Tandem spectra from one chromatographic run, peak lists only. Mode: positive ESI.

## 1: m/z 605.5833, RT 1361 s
    299.2274;0.776
    346.3184;0.677
    569.6793;0.071
    570.5608;0.832
    587.9376;0.110
    588.5640;1.000

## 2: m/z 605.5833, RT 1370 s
    264.3206;0.178
    265.2110;0.104
    299.1733;0.742
    345.4063;0.040
    346.2665;0.638
    569.5289;0.081
    570.5067;0.861
    575.4925;0.041
    587.5609;0.458
    588.5484;1.000

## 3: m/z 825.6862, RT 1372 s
    184.0532;1.000
    766.6074;0.209
    807.7114;0.204

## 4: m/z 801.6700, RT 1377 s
    184.0087;1.000
    185.0078;0.240
    186.0961;0.071
    782.6521;0.068
    783.6547;0.150

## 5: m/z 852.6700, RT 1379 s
    184.0599;1.000
    185.0668;0.185
    186.0848;0.067
    792.6937;0.063
    793.7468;0.167

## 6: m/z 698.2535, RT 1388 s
    147.0657;0.090
    149.0448;0.557
    167.0554;0.099
    207.0322;0.150
    209.0119;0.051
    221.0844;1.000
    225.0428;0.754
    239.0950;0.398
    281.0509;0.385
    295.1032;0.273
    299.0615;0.370
    355.0700;0.093
    369.1221;0.108

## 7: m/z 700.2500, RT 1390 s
    149.0448;0.772
    151.0415;0.135
    167.0554;0.164
    207.0326;0.153
    221.0844;1.000
    222.0847;0.281
    223.0806;0.311
    225.0428;0.876
    226.0428;0.213
    227.0390;0.253
    239.0948;0.483
    240.0951;0.128
    281.0509;0.307
    283.0482;0.203
    295.1034;0.250
    299.0615;0.289
    300.0630;0.139
    301.0584;0.179

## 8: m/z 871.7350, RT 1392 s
    184.0801;0.067
    250.2180;0.182
    268.0715;0.241
    269.1404;0.197
    282.0206;0.107
    565.6049;0.096
    577.5581;0.085
    666.7192;0.085
    688.5958;0.474
    787.7009;0.162
    800.6277;0.066
    812.5555;0.062
    813.6504;1.000
    815.8882;0.048
    853.9055;0.115
    871.7361;0.326

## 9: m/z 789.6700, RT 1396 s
    184.0761;1.000
    185.0356;0.224
    186.0352;0.061
    770.7516;0.063
    771.6949;0.169

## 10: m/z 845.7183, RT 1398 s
    104.1066;0.143
    152.1262;0.054
    165.9154;0.051
    184.0732;1.000
    185.0773;0.081
    199.8711;0.056
    232.1927;0.053
    245.2485;0.053
    268.1304;0.212
    276.1981;0.051
    278.2273;0.056
    315.8530;0.055
    465.8333;0.057
    659.3204;0.065
    748.1261;0.053
    833.5386;0.059

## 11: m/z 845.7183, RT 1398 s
    184.1294;0.817
    186.1117;0.294
    268.1213;1.000
    268.9636;0.352
    465.4766;0.254
    658.4669;0.143
    660.7451;0.205
    683.7008;0.180
    761.7089;0.439
    786.3956;0.418
    787.5550;0.640
    788.6208;0.170
    789.4265;0.469
    802.5419;0.171
    807.3687;0.322
    813.7525;0.224
    827.5831;0.611
    836.3152;0.309

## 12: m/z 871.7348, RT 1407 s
    184.1658;0.221
    185.0097;0.063
    268.2083;0.162
    633.7448;0.073
    635.4519;0.109
    667.5486;0.102
    688.6140;0.485
    689.7374;0.074
    787.6993;0.414
    795.6849;0.207
    800.7592;0.152
    811.7352;0.123
    812.6586;0.864
    813.7708;1.000
    816.1169;0.058
    825.9396;0.122
    853.7614;0.082
    854.7888;0.090

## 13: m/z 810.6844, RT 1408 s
    626.5764;0.043
    630.6025;0.048
    750.5937;1.000
    751.5272;0.746
    792.6158;0.168

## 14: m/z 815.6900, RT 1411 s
    184.0500;1.000
    185.0296;0.262
    186.0363;0.100
    797.7623;0.288

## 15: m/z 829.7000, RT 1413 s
    184.0349;1.000
    185.0424;0.254
    186.0539;0.094
    811.6879;0.281

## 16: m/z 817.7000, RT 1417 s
    184.0356;1.000
    185.0427;0.269
    186.0602;0.114
    799.7183;0.118

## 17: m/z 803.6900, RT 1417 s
    184.0085;1.000
    185.0038;0.219
    186.0571;0.077
    784.7480;0.088
    785.6739;0.185

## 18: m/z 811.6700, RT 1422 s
    146.9818;0.110
    184.0733;0.336
    627.5887;0.083
    628.5993;0.625
    751.5795;0.093
    752.5927;1.000
    811.6661;0.243

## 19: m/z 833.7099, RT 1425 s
    184.0390;1.000
    448.4587;0.054
    449.4467;0.075
    774.6285;0.136
    804.3524;0.068
    815.7711;0.093
    833.7127;0.662

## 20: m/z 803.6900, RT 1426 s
    184.0107;1.000
    185.0101;0.187
    186.0343;0.050
    784.6586;0.130
    785.6548;0.127

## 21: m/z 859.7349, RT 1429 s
    124.9993;0.042
    184.0731;1.000
    385.2731;0.115
    386.2773;0.112

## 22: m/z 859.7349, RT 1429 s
    184.0889;0.166
    385.4489;0.169
    386.2806;0.171
    474.3696;1.000
    475.3972;0.914
    718.6276;0.107
    800.7226;0.080
    801.6794;0.042
    824.5563;0.044
    829.6726;0.089
    841.6628;0.505

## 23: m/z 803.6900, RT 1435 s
    184.0568;1.000
    185.0318;0.201
    186.0449;0.054
    784.7351;0.076
    785.6857;0.155

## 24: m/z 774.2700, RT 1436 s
    149.0448;0.407
    184.0731;1.000
    221.0843;0.921
    222.0849;0.217
    223.0807;0.231
    225.0428;0.428
    226.0426;0.114
    227.0394;0.115
    239.0948;0.378
    281.0505;0.224
    282.0513;0.093
    295.1028;0.328
    296.1037;0.150
    297.1004;0.140
    299.0614;0.229
    301.0583;0.091
    369.1216;0.140
    371.1197;0.140

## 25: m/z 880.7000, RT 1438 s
    184.0407;1.000
    185.0319;0.244
    186.1103;0.051

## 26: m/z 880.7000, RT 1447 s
    184.0636;1.000
    185.1451;0.277
    186.1200;0.080
    820.7373;0.117
    821.6736;0.163

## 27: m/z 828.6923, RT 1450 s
    183.9905;1.000
    184.9824;0.049
    768.5898;0.050
    769.6826;0.130
    810.7545;0.095

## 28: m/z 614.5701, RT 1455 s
    264.2358;0.085
    313.2250;0.217
    341.2223;0.276
    368.4077;0.044
    392.3085;0.141
    579.5105;0.470
    596.7446;0.032
    597.5178;0.096
    614.5786;1.000

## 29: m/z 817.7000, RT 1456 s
    184.0778;1.000
    185.0491;0.295
    186.0936;0.107
    799.7399;0.267

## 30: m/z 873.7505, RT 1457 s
    574.7074;0.081
    590.4244;0.102
    595.3283;0.104
    634.7965;0.121
    635.4036;0.091
    636.5572;0.071
    672.9944;0.148
    688.6241;0.091
    691.8113;0.130
    763.7102;0.055
    789.4526;0.108
    814.7188;0.113
    815.6960;1.000
    829.9116;0.080
    844.8022;0.157
    855.8890;0.185
    856.7648;0.133
    866.7963;0.115

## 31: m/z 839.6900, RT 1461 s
    146.9818;0.073
    654.6161;0.078
    655.6187;0.298
    656.6224;0.740
    779.6109;0.245
    780.6144;1.000
    839.6889;0.252

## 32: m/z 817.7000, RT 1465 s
    184.0055;1.000
    185.0360;0.254
    186.0358;0.129
    799.6574;0.330

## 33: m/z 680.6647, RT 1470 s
    368.3741;0.076
    409.2513;0.042
    422.4629;0.264
    568.3390;0.053
    601.5855;0.042
    604.5704;0.694
    622.6824;0.814
    623.6520;0.073
    624.4443;0.064
    626.6152;0.049
    644.6436;0.158
    662.6622;1.000
    663.4990;0.068

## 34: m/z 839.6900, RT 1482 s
    146.9818;0.217
    634.6486;0.061
    655.6169;0.111
    656.6282;1.000
    780.6221;0.625
    839.6970;0.066

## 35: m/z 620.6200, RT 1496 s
    250.2529;0.171
    251.2563;0.178
    252.2704;0.081
    253.2718;0.104
    264.2686;0.840
    265.2720;1.000
    266.2740;0.209
    268.2635;0.044
    269.2665;0.050
    282.2789;0.214
    283.2825;0.266
    284.2849;0.054
    354.3730;0.043
    601.6108;0.049
    602.6205;0.089

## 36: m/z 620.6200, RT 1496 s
    250.2215;0.130
    251.2021;0.121
    252.2031;0.044
    264.2289;0.611
    265.2071;0.663
    266.1985;0.189
    282.2244;0.075
    283.2177;0.079
    354.3240;0.048
    355.3282;0.055
    589.5712;0.165
    590.5923;0.143
    600.7729;0.046
    601.6328;0.976
    602.5712;1.000

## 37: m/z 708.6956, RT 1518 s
    632.6539;0.604
    650.5435;1.000
    690.6760;0.081

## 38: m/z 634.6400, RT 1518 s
    252.2684;0.099
    253.2719;0.122
    264.2685;0.752
    265.2718;1.000
    266.2743;0.312
    282.2788;0.173
    283.2823;0.234
    284.2846;0.068
    368.3885;0.042
    616.6348;0.094
    634.6406;0.046

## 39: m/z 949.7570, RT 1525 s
    621.5995;0.152
    649.7048;0.108
    766.7602;0.102
    806.5865;0.196
    807.7079;0.147
    809.7090;0.410
    833.6519;0.126
    838.7800;0.135
    849.5901;0.130
    851.8374;0.121
    864.5703;0.772
    867.7119;1.000
    889.5531;0.598
    890.8132;0.403
    891.8492;0.302
    913.9590;0.188
    931.5734;0.381
    932.8132;0.429

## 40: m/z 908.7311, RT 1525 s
    184.0732;1.000
    597.4880;0.058
    599.5023;0.048
    908.7434;0.383

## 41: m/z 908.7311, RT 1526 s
    597.5112;0.909
    599.5336;0.655
    611.5017;0.073
    613.5085;0.086
    823.7045;0.111
    873.7658;0.124
    891.0393;0.095
    891.7808;1.000

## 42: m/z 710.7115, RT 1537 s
    95.0854;0.299
    111.1304;0.236
    152.0679;0.197
    311.2942;0.503
    325.2116;0.390
    327.2284;1.000
    409.3311;0.568
    411.3484;0.976
    437.3628;0.883
    465.3920;0.316
    523.4766;0.217
    551.5008;0.308
    577.5125;0.300
    605.5473;0.244
    629.0170;0.220
    658.0452;0.291
    658.3088;0.208
    704.3739;0.204

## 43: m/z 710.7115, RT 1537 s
    311.3508;0.220
    325.3148;0.209
    327.2964;0.882
    343.2510;0.154
    409.3667;0.296
    411.4188;1.000
    437.3511;0.759
    439.4689;0.207
    465.4529;0.164
    467.4124;0.195
    523.5802;0.647
    551.5705;0.699
    577.6058;0.161
    605.5952;0.476
    651.9120;0.173
    652.7800;0.230
    692.7047;0.430
    693.7741;0.387

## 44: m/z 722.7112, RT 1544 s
    339.3475;0.047
    423.2751;0.050
    479.4854;0.043
    598.6495;0.295
    599.6219;0.142
    625.4621;0.059
    637.6115;0.071
    638.2296;0.060
    640.8857;0.051
    646.7184;0.159
    662.6320;0.104
    663.5059;0.091
    664.6526;0.451
    665.6451;0.048
    687.6434;1.000
    703.7155;0.094
    704.8433;0.319
    705.5892;0.322

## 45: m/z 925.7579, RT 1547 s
    184.0732;1.000
    214.2569;0.138
    321.2383;0.302
    322.2426;0.206
    323.3398;0.136
    379.7346;0.128
    465.8320;0.168
    577.4355;0.130
    604.5385;0.155
    640.5051;0.308
    641.5092;0.521
    642.5137;0.659
    643.5250;0.331
    644.5327;0.292
    671.3351;0.133
    768.9920;0.128
    870.8282;0.157
    907.6663;0.173

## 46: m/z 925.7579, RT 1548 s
    640.5802;0.268
    641.5629;0.440
    642.5448;0.612
    643.5204;0.834
    644.5620;0.704
    645.5001;0.501
    673.5903;0.258
    691.4644;0.391
    809.6285;0.280
    836.9614;0.265
    840.6400;0.756
    843.7237;0.321
    865.7270;0.944
    866.6796;0.329
    867.6817;0.690
    906.8936;0.458
    907.7817;1.000
    908.8276;0.317

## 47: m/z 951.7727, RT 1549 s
    321.2013;0.038
    667.6683;0.062
    786.9230;0.035
    808.6436;0.034
    811.4503;0.047
    835.9894;0.053
    866.2651;0.132
    869.6717;0.054
    891.6148;0.113
    893.6817;0.133
    907.6028;0.053
    914.9100;0.041
    915.7470;0.037
    916.8704;0.036
    932.7489;0.062
    933.8302;0.041
    934.7025;0.066
    951.7637;1.000

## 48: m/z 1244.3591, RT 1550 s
    487.5476;0.161
    854.9717;0.274
    921.8717;0.166
    1073.1368;0.173
    1081.0770;0.160
    1134.0841;0.190
    1155.0618;0.279
    1163.2760;0.339
    1185.3110;0.191
    1186.0692;0.486
    1187.2025;0.209
    1187.8524;0.349
    1190.7173;0.236
    1201.0801;0.241
    1208.0564;0.291
    1220.0669;0.296
    1226.9443;1.000
    1228.1996;0.855

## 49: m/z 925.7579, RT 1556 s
    95.0852;0.302
    184.0737;0.966
    261.2390;0.234
    270.7609;0.237
    319.2277;0.298
    336.8896;0.269
    343.9402;0.271
    481.2807;0.382
    622.4753;0.345
    625.5100;0.297
    640.4937;0.647
    641.5021;0.877
    642.5143;0.599
    643.5263;1.000
    703.2436;0.219
    879.7319;0.385
    922.9760;0.241

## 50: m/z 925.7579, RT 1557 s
    621.5710;0.344
    641.5327;0.543
    642.5586;0.579
    643.6304;1.000
    644.6964;0.485
    645.5798;0.483
    646.5394;0.340
    647.4572;0.489
    673.5546;0.316
    691.5187;0.417
    769.7007;0.436
    825.7015;0.312
    840.6768;0.537
    865.7605;0.805
    866.8099;0.327
    867.7397;0.478
    879.7017;0.944
    907.8304;0.830

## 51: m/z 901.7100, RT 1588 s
    598.5575;0.058
    600.5862;0.050
    618.6014;0.052
    619.5922;0.458
    620.5679;1.000
    621.5418;0.533
    622.5259;0.782
    623.5145;0.138

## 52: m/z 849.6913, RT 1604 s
    547.4715;0.044
    567.4531;0.031
    569.4663;0.467
    570.4476;0.032
    595.4347;0.053
    599.5143;0.025
    621.4824;0.306
    622.4597;0.024
    849.6996;1.000

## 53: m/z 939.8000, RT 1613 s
    583.9402;0.168
    599.5227;0.221
    609.5714;0.631
    610.6276;0.357
    623.5177;0.594
    624.6050;0.203
    635.5415;0.235
    644.4697;0.197
    657.4628;0.242
    659.4828;1.000
    660.5853;0.455
    661.6379;0.271
    669.4016;0.180
    671.6062;0.674
    672.6213;0.237
    673.4808;0.265
    684.8609;0.226
    879.7632;0.659

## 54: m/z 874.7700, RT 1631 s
    573.5793;0.162
    574.5730;0.458
    575.5660;0.583
    576.5578;0.385
    577.5564;0.435
    601.6495;0.159
    602.6070;0.463
    603.5903;0.526
    839.8159;0.115
    856.8289;0.075
    857.8379;1.000

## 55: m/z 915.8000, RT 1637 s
    563.6000;0.584
    586.5759;0.561
    589.5103;0.413
    611.5669;0.869
    614.7610;0.312
    619.5312;0.296
    633.7664;0.473
    634.5815;0.807
    635.5782;1.000
    645.6022;0.595
    647.6160;0.765
    659.6940;0.330
    660.8685;0.333
    673.7766;0.575
    837.9179;0.329
    892.6111;0.284
    897.8643;0.453
    898.9968;0.366

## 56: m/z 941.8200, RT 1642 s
    609.5365;0.024
    611.5356;0.091
    626.1663;0.043
    637.1052;0.025
    637.7127;0.053
    645.6265;0.044
    657.4985;0.024
    659.5146;0.068
    660.7094;0.038
    661.5544;0.179
    662.6135;0.048
    671.6494;0.203
    672.6403;0.031
    673.7161;0.018
    685.8321;0.030
    881.8302;0.040
    923.9994;0.038
    941.8152;1.000

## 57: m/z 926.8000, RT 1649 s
    575.5887;0.062
    576.5850;0.122
    577.5790;0.126
    578.5952;0.093
    579.5911;0.062
    602.5603;0.079
    603.5640;0.078
    604.5695;0.064
    626.5963;0.126
    627.5916;0.127
    628.5803;0.091
    629.5546;0.089
    651.5687;0.058
    652.5842;0.190
    653.5980;0.154
    891.9259;0.055
    908.8754;0.308
    909.8592;1.000

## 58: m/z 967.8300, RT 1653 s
    577.6566;0.092
    589.5333;0.069
    603.5978;0.033
    623.4392;0.038
    624.5411;0.042
    625.6996;0.035
    637.5988;0.046
    640.6321;0.054
    663.6890;0.052
    685.6404;0.148
    686.6619;0.042
    687.7935;0.044
    688.6728;0.045
    907.8979;0.200
    948.9556;0.033
    950.0039;0.051
    950.9988;0.072
    967.8221;1.000

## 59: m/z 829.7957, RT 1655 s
    95.0852;0.066
    109.1009;0.045
    225.2211;0.109
    272.2962;0.093
    523.4717;0.459
    570.5462;1.000

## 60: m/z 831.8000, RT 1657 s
    523.4846;0.128
    524.4724;0.345
    525.4666;0.349
    549.4748;0.051
    570.5327;0.264
    571.5773;0.897
    572.5317;1.000
    575.4611;0.058
    814.7582;0.112

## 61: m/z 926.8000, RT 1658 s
    287.2300;0.048
    288.2318;0.042
    578.5729;0.061
    602.6101;0.054
    603.6034;0.274
    604.6039;0.729
    605.5792;0.608
    624.5535;0.106
    625.5565;0.147
    626.5645;0.160
    627.5674;0.191
    628.5700;0.085
    629.6713;0.092
    652.5681;0.055
    653.5739;0.057
    891.8184;0.079
    909.0206;0.175
    909.8636;1.000

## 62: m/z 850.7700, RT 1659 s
    549.5018;0.297
    550.5593;0.872
    551.5417;1.000
    552.5704;0.302
    553.5681;0.301
    575.5775;0.215
    576.5674;0.739
    577.5688;0.909
    578.5817;0.322
    579.5832;0.358
    603.6296;0.049
    604.6035;0.186
    605.6027;0.261
    833.8261;0.376

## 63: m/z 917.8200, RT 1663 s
    548.5851;0.097
    578.5287;0.098
    592.6265;0.087
    605.4580;0.065
    611.5531;0.090
    612.8033;0.085
    613.7051;0.143
    621.6029;0.175
    635.5557;0.279
    636.5667;0.081
    637.6559;0.072
    647.5606;0.137
    648.5064;0.253
    801.8721;0.067
    861.9675;0.108
    900.0860;0.344
    901.7218;0.063
    917.8108;1.000

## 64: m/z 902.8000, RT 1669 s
    579.5733;0.041
    599.6105;0.044
    600.5635;0.136
    601.5759;0.257
    602.5569;0.411
    603.5664;0.515
    604.5615;0.291
    605.5767;0.319
    628.6149;0.049
    629.5992;0.058
    867.8218;0.092
    884.8705;0.095
    885.8373;1.000

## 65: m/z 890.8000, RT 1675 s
    576.5307;0.060
    577.5586;0.058
    588.5617;0.061
    589.6090;0.311
    590.5848;0.778
    591.5802;1.000
    592.5928;0.615
    593.5689;0.634
    601.5792;0.216
    602.5947;0.778
    603.5726;0.877
    604.5626;0.208
    605.5825;0.211
    616.5767;0.129
    617.6241;0.134
    855.8555;0.145
    873.0471;0.150
    873.8557;1.000

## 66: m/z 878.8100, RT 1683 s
    577.6385;0.356
    578.5782;1.000
    579.4915;0.692
    603.5602;0.157
    604.5454;0.540
    605.5142;0.452
    860.8235;0.059
    861.7926;0.186

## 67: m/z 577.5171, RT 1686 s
    121.0339;0.035
    123.0604;0.043
    135.0938;0.080
    137.1235;0.050
    149.0959;0.058
    151.1852;0.042
    163.1150;0.037
    165.0964;0.053
    221.2208;0.044
    239.1965;0.376
    247.2288;0.177
    265.2234;0.809
    313.2524;0.193
    321.2568;0.154
    503.5635;0.086
    577.5237;1.000

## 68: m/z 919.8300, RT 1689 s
    348.4265;0.174
    577.6105;0.212
    603.5787;0.849
    611.5807;0.201
    613.7552;0.266
    615.6982;0.224
    621.6862;0.402
    623.5656;0.305
    624.5901;0.418
    635.7769;0.142
    636.6443;0.226
    637.5577;1.000
    639.6401;0.928
    649.6303;0.752
    655.6421;0.108
    663.8738;0.512
    900.9874;0.723
    902.2188;0.378

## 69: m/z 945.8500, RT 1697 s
    577.4910;0.032
    640.7896;0.036
    641.6306;0.174
    647.5900;0.134
    648.5542;0.083
    649.5096;0.048
    650.6375;0.024
    661.5742;0.137
    662.7964;0.056
    663.6322;0.120
    664.5802;0.056
    665.6891;0.040
    675.6556;0.033
    676.5995;0.024
    689.5463;0.024
    927.9661;0.097
    928.9429;0.025
    945.8432;1.000

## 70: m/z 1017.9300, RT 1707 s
    369.3559;1.000
    493.4722;0.078
    565.5543;0.074
    647.6281;0.228
    649.6206;0.505
    729.7440;0.045

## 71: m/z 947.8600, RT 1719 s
    577.5383;0.353
    579.6464;0.419
    605.6989;0.419
    623.5939;0.766
    643.5787;0.561
    647.4277;0.943
    649.6753;0.617
    663.6302;0.676
    664.8254;0.395
    665.6273;0.868
    666.6338;0.596
    667.6306;1.000
    668.6904;0.522
    673.6517;0.275
    888.0922;0.514
    929.1542;0.310
    929.8842;0.348
    930.8738;0.899

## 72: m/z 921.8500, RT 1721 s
    576.4398;0.267
    577.5833;0.281
    597.6768;0.321
    600.5240;0.386
    603.6502;0.245
    621.5378;0.425
    622.6296;0.324
    625.5035;1.000
    626.4838;0.263
    637.6336;0.217
    638.6162;0.220
    639.6624;0.995
    640.4810;0.402
    641.5813;0.296
    665.5578;0.463
    863.5352;0.296
    903.7495;0.304
    905.0095;0.384

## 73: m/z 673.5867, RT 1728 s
    303.1649;0.528
    304.1895;0.314
    305.1784;0.057
    673.5773;1.000

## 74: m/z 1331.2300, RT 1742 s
    336.7224;0.111
    369.3484;0.080
    479.1254;0.051
    673.6926;1.000
    680.7191;0.330
    896.0137;0.068
    924.8794;0.127
    968.1152;0.061
    1246.1135;0.083
    1265.0336;0.083
    1270.7000;0.087
    1280.1155;0.068
    1283.8281;0.187
    1314.0264;0.042

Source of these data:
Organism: Homo sapiens
Instrument: LTQ Velos ETD
Study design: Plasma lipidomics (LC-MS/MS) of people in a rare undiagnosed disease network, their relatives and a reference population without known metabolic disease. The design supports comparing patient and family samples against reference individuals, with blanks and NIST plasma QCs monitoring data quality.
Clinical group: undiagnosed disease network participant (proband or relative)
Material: blood plasma
Method: LC-MS/MS lipidomics positive mode
Title: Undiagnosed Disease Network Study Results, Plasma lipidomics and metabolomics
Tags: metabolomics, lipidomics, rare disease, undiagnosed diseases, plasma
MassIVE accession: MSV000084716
